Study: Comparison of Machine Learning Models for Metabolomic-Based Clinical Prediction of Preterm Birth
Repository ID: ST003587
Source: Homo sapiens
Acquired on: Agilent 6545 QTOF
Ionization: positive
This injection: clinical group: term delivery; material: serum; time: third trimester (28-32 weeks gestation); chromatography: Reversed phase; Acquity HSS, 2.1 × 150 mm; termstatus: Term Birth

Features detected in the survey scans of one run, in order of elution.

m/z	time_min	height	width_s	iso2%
337.063	1.26	7.1e2	2	-
574.291	1.26	6.8e2	3	-
172.132	1.26	6.8e2	4	-
233.981	1.26	6.4e2	5	-
190.053	1.26	6.3e2	2	-
149.010	1.26	6.1e2	3	-
223.129	1.26	6.0e2	3	-
246.133	1.26	6.0e2	2	-
328.220	1.26	5.6e2	3	-
297.012	1.26	5.6e2	4	-
125.071	1.26	5.6e2	2	-
256.030	1.26	5.5e2	3	-
245.149	1.26	5.5e2	3	-
184.106	1.26	5.5e2	3	-
275.072	1.26	5.3e2	5	-
467.056	1.26	5.2e2	3	-
143.117	1.26	5.1e2	10	-
357.164	1.26	5.0e2	2	-
148.041	1.26	5.0e2	3	-
244.042	1.26	5.0e2	3	-
188.128	1.26	3.1e3	3	-
213.123	1.26	3.0e3	5	-
186.112	1.26	2.3e3	3	-
180.101	1.26	2.2e3	4	-
153.040	1.26	2.2e3	3	-
208.153	1.26	2.1e3	3	-
166.085	1.26	2.1e3	4	-
318.118	1.26	1.9e3	2	-
188.092	1.26	1.6e3	3	-
204.123	1.26	1.5e3	4	-
191.018	1.26	1.5e3	3	-
172.039	1.26	1.4e3	6	-
153.064	1.26	1.4e3	6	-
247.078	1.26	1.4e3	7	-
100.075	1.26	1.3e3	3	-
102.055	1.26	1.2e3	3	-
110.059	1.26	1.1e3	5	-
244.124	1.26	1.1e3	3	-
259.127	1.26	1.0e3	3	-
288.147	1.26	9.9e2	3	-
89.070	1.26	9.9e2	5	-
326.122	1.26	8.8e2	3	-
405.025	1.26	8.5e2	3	-
175.112	1.26	8.2e2	3	-
381.135	1.26	7.8e2	3	-
230.137	1.26	7.6e2	3	-
250.127	1.26	7.5e2	3	-
170.117	1.26	7.4e2	3	-
146.081	1.26	7.1e2	3	-
222.132	1.26	7.1e2	3	-
298.182	1.26	7.0e2	3	-
201.122	1.26	6.9e2	3	-
171.148	1.26	6.8e2	4	-
102.127	1.26	6.8e2	3	-
146.092	1.26	6.7e2	3	-
450.194	1.26	6.6e2	2	-
174.076	1.26	6.5e2	3	-
234.133	1.26	6.2e2	3	-
324.164	1.26	5.8e2	2	-
157.097	1.26	5.8e2	4	-
160.061	1.26	5.6e2	3	-
214.141	1.26	5.6e2	4	-
171.112	1.26	5.5e2	3	-
252.987	1.26	5.3e2	3	-
230.109	1.26	5.2e2	1	-
210.073	1.26	5.2e2	9	-
269.185	1.26	5.2e2	4	-
110.070	1.26	5.2e2	4	-
311.195	1.27	2.5e3	4	-
124.075	1.27	1.8e3	3	-
152.069	1.27	1.5e3	4	-
305.083	1.27	1.4e3	3	-
184.058	1.27	1.3e3	7	-
268.139	1.27	1.1e3	2	-
226.106	1.27	9.1e2	3	-
210.111	1.27	7.8e2	4	-
400.216	1.27	7.5e2	2	-
196.096	1.27	6.9e2	4	-
228.122	1.27	6.7e2	3	-
212.089	1.27	6.5e2	7	-
282.117	1.27	5.7e2	5	-
258.131	1.27	5.6e2	3	-
243.136	1.27	5.2e2	3	-
241.154	1.27	2.3e3	6	-
236.998	1.27	1.7e3	5	-
242.100	1.27	1.2e3	4	-
209.089	1.27	9.8e2	7	-
307.184	1.27	9.6e2	3	-
160.107	1.27	9.0e2	5	-
273.093	1.27	9.0e2	9	-
226.068	1.27	7.8e2	9	-
200.125	1.27	7.2e2	3	-
247.129	1.27	7.1e2	5	-
152.106	1.27	5.4e2	5	-
245.099	1.28	2.8e3	8	-
305.119	1.28	1.0e3	5	-
219.017	1.28	9.5e2	6	-
259.079	1.28	8.8e2	7	-
323.027	1.28	7.9e2	5	-
124.507	1.28	7.4e2	6	-
103.995	1.28	6.2e2	5	-
260.042	1.28	5.7e2	5	-
130.525	1.28	5.6e2	6	-
226.044	1.28	5.0e2	6	-
365.140	1.29	1.2e3	4	-
242.138	1.29	5.4e2	5	-
174.991	1.29	2.1e3	7	-
159.063	1.29	1.8e3	7	-
162.017	1.29	1.0e3	10	-
221.032	1.30	3.5e3	8	-
128.985	1.30	6.9e2	8	-
327.190	1.30	6.0e2	7	-
201.073	1.30	1.5e3	10	-
110.975	1.30	6.9e2	9	-
176.066	1.30	6.6e2	4	-
240.998	1.30	5.0e2	6	-
213.036	1.31	2.7e3	5	-
118.122	1.31	2.1e3	4	-
170.012	1.31	1.2e3	8	-
244.080	1.31	8.1e2	10	-
235.997	1.31	5.9e2	8	-
185.984	1.31	5.3e2	5	-
244.993	1.32	3.1e3	12	-
193.974	1.32	1.2e3	7	-
176.030	1.33	1.2e3	8	-
234.999	1.33	1.0e3	6	-
357.006	1.33	1.0e3	5	-
228.084	1.34	1.6e3	10	-
337.040	1.35	1.7e3	12	-
112.530	1.36	1.2e3	12	-
172.060	1.36	1.1e3	9	-
259.024	1.38	7.0e2	13	-
158.050	1.39	8.1e2	7	-
98.984	1.41	5.0e2	13	-
168.063	1.41	1.1e3	11	-
163.017	1.41	5.9e2	12	-
238.012	1.41	5.8e2	14	-
64.977	1.41	5.1e2	12	-
86.517	1.42	2.3e3	13	-
188.000	1.42	1.0e3	14	-
117.054	1.42	7.4e2	7	-
269.053	1.43	1.7e3	13	-
72.937	1.43	1.5e3	76	-
94.504	1.43	1.1e3	12	-
191.971	1.43	7.7e2	11	-
137.019	1.43	8.7e2	16	-
286.043	1.45	7.6e2	12	-
85.498	1.46	6.0e2	14	-
88.932	1.46	9.2e2	72	-
175.059	1.47	6.0e2	9	-
215.088	1.48	2.9e3	10	-
261.093	1.49	1.7e3	20	-
249.028	1.49	1.1e3	5	-
162.997	1.49	6.1e2	7	-
243.083	1.52	3.4e3	11	-
176.029	1.52	8.3e2	5	-
201.030	1.52	5.4e2	6	-
327.094	1.53	6.5e2	6	-
262.095	1.54	8.8e2	6	-
250.104	1.54	5.1e2	4	-
154.083	1.54	1.3e3	6	-
176.066	1.55	3.0e3	6	-
216.054	1.55	8.8e2	8	-
134.107	1.56	2.6e3	6	-
191.023	1.56	6.6e2	7	-
102.128	1.56	5.5e2	8	-
258.094	1.56	5.6e2	7	-
100.075	1.57	6.7e2	8	-
109.076	1.57	2.0e3	5	-
190.107	1.57	5.0e2	6	-
163.047	1.58	1.5e3	6	-
170.012	1.58	5.7e2	5	-
212.089	1.58	2.1e3	7	-
86.060	1.58	1.2e3	5	-
232.128	1.58	5.4e2	6	-
148.096	1.59	7.2e2	5	-
170.078	1.61	9.3e2	7	-
260.112	1.61	8.0e2	7	-
98.059	1.62	5.1e2	6	-
181.026	1.63	5.3e2	6	-
182.079	1.63	1.2e3	8	-
138.053	1.64	1.9e3	7	-
289.149	1.64	5.8e2	7	-
182.985	1.64	1.1e3	98	-
167.079	1.64	9.9e2	9	-
88.509	1.64	5.6e2	5	-
189.073	1.65	2.9e3	12	-
241.067	1.66	1.2e3	8	-
245.099	1.67	1.3e3	14	-
203.088	1.68	1.0e3	6	-
150.052	1.69	1.6e3	11	-
187.057	1.70	2.3e3	6	-
164.107	1.70	5.6e2	8	-
204.123	1.70	1.0e3	6	-
153.065	1.71	2.4e3	7	-
185.078	1.71	1.5e3	6	-
88.076	1.72	1.1e3	5	-
200.127	1.72	5.0e2	6	-
68.993	1.73	3.3e3	184	-
98.025	1.73	6.4e2	5	-
